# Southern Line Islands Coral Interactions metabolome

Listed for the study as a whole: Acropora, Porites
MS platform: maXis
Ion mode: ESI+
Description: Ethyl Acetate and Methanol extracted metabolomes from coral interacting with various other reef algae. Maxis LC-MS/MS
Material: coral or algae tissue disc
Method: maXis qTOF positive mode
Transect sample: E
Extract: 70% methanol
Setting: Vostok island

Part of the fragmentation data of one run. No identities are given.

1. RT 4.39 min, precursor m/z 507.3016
505.3345=500
504.2650=999
463.2110=479
422.2468=539
408.2181=489
384.4460=479
323.1859=529
191.1153=470
144.0745=489
133.0848=789

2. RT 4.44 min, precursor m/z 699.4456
664.1644=790
591.2642=859
586.5162=906
566.8672=766
527.0281=790
462.8637=836
452.1059=999
300.0769=813
298.6960=906
137.0277=952

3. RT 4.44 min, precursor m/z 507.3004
505.3377=999
505.2690=520
504.2600=393
476.5637=353
472.7693=360
447.2591=466
340.8279=320
212.0337=479
205.1360=333
186.1319=320

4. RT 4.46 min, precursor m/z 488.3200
470.2881=999
433.1671=500
428.8613=441
415.2615=491
413.2641=608
412.8558=541
402.1602=525
391.8848=416
270.8597=474
233.0653=408

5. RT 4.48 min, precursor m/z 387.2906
331.8845=216
329.1272=252
326.1334=198
264.1243=220
255.1065=211
253.0982=194
223.1395=198
205.1290=999
181.0377=207
148.1098=211

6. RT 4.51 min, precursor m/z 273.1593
253.1341=531
245.1469=833
244.1353=624
223.1095=624
214.9153=500
212.1348=583
204.0926=541
152.9544=510
149.0898=635
98.0633=999

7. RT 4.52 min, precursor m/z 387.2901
373.2268=280
327.2201=298
280.0926=286
278.8647=263
267.1349=333
206.1339=421
205.1294=999
204.1555=304
177.0695=275
134.0870=310

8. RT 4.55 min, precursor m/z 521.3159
468.1627=701
466.1880=824
461.2162=684
456.2796=859
424.8760=859
345.9359=736
337.1082=859
323.7904=718
304.1382=666
277.1407=999

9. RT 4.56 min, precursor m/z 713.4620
664.7592=719
653.2018=659
643.9814=739
580.7650=659
489.3222=879
484.2589=659
476.8589=859
270.1327=999
263.1289=680
133.0839=659

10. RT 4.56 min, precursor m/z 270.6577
252.1175=683
244.1306=999
225.9341=557
223.1306=607
211.1506=658
157.0981=557
153.9186=670
143.0857=696
140.1534=847
81.0208=683

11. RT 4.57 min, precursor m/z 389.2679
301.1327=372
290.1239=352
262.9223=307
225.1150=327
206.1286=372
205.1291=999
172.9433=372
149.0229=365
137.0579=320
93.0717=436

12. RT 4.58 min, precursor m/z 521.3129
478.7470=999
454.8818=814
417.3930=907
361.8860=888
300.0974=999
278.0375=777
249.1146=758
241.0600=740
133.0839=907
95.0127=981
